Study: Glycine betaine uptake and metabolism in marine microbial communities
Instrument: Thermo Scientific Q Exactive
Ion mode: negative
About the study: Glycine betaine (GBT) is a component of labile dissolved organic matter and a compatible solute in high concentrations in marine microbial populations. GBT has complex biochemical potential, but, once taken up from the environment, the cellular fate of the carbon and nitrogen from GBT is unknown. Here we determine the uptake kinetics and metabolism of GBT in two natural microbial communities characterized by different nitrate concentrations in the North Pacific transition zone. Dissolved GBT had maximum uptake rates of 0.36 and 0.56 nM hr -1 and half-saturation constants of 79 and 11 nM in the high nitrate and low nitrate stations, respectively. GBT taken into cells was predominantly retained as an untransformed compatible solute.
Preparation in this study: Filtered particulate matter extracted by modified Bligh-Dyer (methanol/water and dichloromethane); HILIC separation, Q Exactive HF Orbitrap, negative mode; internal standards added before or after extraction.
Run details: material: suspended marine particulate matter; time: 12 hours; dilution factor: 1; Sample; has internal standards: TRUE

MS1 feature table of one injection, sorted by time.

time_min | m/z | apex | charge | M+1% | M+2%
12.56 | 180.9572 | 3.4e5 | - | - | -
12.56 | 61.0358 | 3.3e5 | - | - | -
12.56 | 188.9536 | 1.3e5 | - | - | -
12.58 | 60.9565 | 3.4e5 | - | - | -
12.58 | 87.0187 | 2.1e5 | - | - | -
12.60 | 157.0509 | 5.8e5 | - | - | -
12.60 | 186.0777 | 5.1e5 | - | - | -
12.60 | 172.0620 | 2.1e5 | - | - | -
12.60 | 116.0243 | 1.4e5 | - | - | -
12.60 | 201.0774 | 1.2e5 | - | - | -
12.63 | 145.0509 | 9.9e5 | - | - | -
12.63 | 148.0506 | 7.4e5 | - | - | -
12.63 | 136.0505 | 7.3e5 | - | - | -
12.63 | 92.0241 | 7.1e5 | - | - | -
12.63 | 82.0286 | 6.9e5 | - | - | -
12.63 | 65.0132 | 6.7e5 | - | - | -
12.63 | 150.0663 | 4.6e5 | - | - | -
12.63 | 103.0024 | 3.9e5 | - | - | -
12.63 | 108.0191 | 2.5e5 | - | - | -
12.63 | 111.0188 | 2.5e5 | - | - | -
12.63 | 137.0346 | 1.8e5 | - | - | -
12.63 | 161.0457 | 1.8e5 | - | - | -
12.63 | 190.0728 | 1.7e5 | - | - | -
12.63 | 101.0344 | 8.3e4 | - | - | -
12.64 | 100.0028 | 1.0e5 | - | - | -
12.67 | 61.0165 | 9.1e5 | - | - | -
12.67 | 60.9666 | 6.9e5 | - | - | -
12.67 | 90.0085 | 2.9e5 | - | - | -
12.67 | 89.0231 | 1.2e5 | - | - | -
12.69 | 163.0616 | 5.6e5 | - | - | -
12.69 | 105.0446 | 5.0e5 | - | - | -
12.69 | 133.0509 | 4.2e5 | - | - | -
12.69 | 61.0094 | 1.8e5 | - | - | -
12.69 | 119.0602 | 1.4e5 | - | - | -
12.69 | 133.0396 | 1.1e5 | - | - | -
12.71 | 149.0458 | 2.4e5 | - | - | -
12.71 | 63.9994 | 2.0e5 | - | - | -
12.72 | 352.1459 | 5.7e5 | - | - | -
12.72 | 416.1449 | 2.8e5 | - | - | -
12.72 | 375.1186 | 1.2e5 | - | - | -
12.74 | 128.0341 | 1.1e5 | - | - | -
12.75 | 124.0505 | 4.0e5 | - | - | -
12.75 | 134.0713 | 2.4e5 | - | - | -
12.75 | 96.0555 | 2.0e5 | - | - | -
12.75 | 171.1382 | 1.7e5 | - | - | -
12.77 | 133.0131 | 8.4e5 | - | - | -
12.77 | 375.1311 | 2.1e5 | - | - | -
12.77 | 138.0186 | 1.6e5 | - | - | -
12.77 | 92.0493 | 1.5e5 | - | - | -
12.77 | 129.0910 | 1.3e5 | - | - | -
12.78 | 95.9789 | 1.6e5 | - | - | -
12.80 | 100.0392 | 1.4e5 | - | - | -
12.80 | 560.8762 | 1.2e5 | - | - | -
12.82 | 122.0347 | 3.7e5 | - | - | -
12.82 | 175.0617 | 3.5e5 | - | - | -
12.82 | 146.0714 | 2.6e5 | - | - | -
12.82 | 184.0620 | 2.0e5 | - | - | -
12.82 | 125.0345 | 1.9e5 | - | - | -
12.82 | 115.0024 | 1.5e5 | - | - | -
12.85 | 157.0510 | 4.5e5 | - | - | -
12.85 | 227.8107 | 2.3e5 | - | - | -
12.85 | 160.0508 | 2.3e5 | - | - | -
12.85 | 60.9737 | 1.6e5 | - | - | -
12.85 | 216.0886 | 1.3e5 | - | - | -
12.85 | 183.0667 | 1.2e5 | - | - | -
12.86 | 96.0079 | 1.2e5 | - | - | -
12.89 | 61.0267 | 2.6e5 | - | - | -
12.89 | 88.0028 | 1.4e5 | - | - | -
12.91 | 339.9040 | 3.4e5 | - | - | -
12.91 | 92.0494 | 1.2e5 | - | - | -
12.93 | 60.8695 | 7.3e5 | - | - | -
12.93 | 141.0002 | 6.9e4 | - | - | -
12.94 | 72.9919 | 1.2e5 | - | - | -
12.96 | 68.0129 | 5.5e5 | - | - | -
12.96 | 66.0085 | 4.5e5 | - | - | -
12.96 | 198.0779 | 2.6e5 | - | - | -
12.96 | 146.0349 | 2.0e5 | - | - | -
12.96 | 149.0457 | 1.8e5 | - | - | -
12.96 | 119.0239 | 1.5e5 | - | - | -
12.96 | 125.0344 | 1.5e5 | - | - | -
12.96 | 137.0347 | 1.4e5 | - | - | -
12.97 | 61.0166 | 9.1e5 | - | - | -
12.97 | 156.9421 | 2.7e5 | - | - | -
12.97 | 85.0283 | 9.9e4 | - | - | -
13.00 | 122.9664 | 9.2e4 | - | - | -
13.02 | 97.0395 | 2.0e5 | - | - | -
13.02 | 280.9054 | 1.9e5 | - | - | -
13.02 | 200.9856 | 1.0e5 | - | - | -
13.04 | 238.9483 | 1.8e5 | - | - | -
13.05 | 61.0040 | 3.5e5 | - | - | -
13.05 | 415.1459 | 2.1e5 | - | - | -
13.05 | 227.8125 | 9.8e4 | - | - | -
13.08 | 140.9645 | 2.8e5 | - | - | -
13.08 | 246.9297 | 1.9e5 | - | - | -
13.11 | 188.9536 | 1.5e5 | - | - | -
13.13 | 148.9609 | 2.6e5 | - | - | -
13.13 | 75.9933 | 2.4e5 | - | - | -
13.13 | 171.1382 | 1.3e5 | - | - | -
13.14 | 136.0505 | 9.6e5 | - | - | -
13.14 | 157.0510 | 9.3e5 | - | - | -
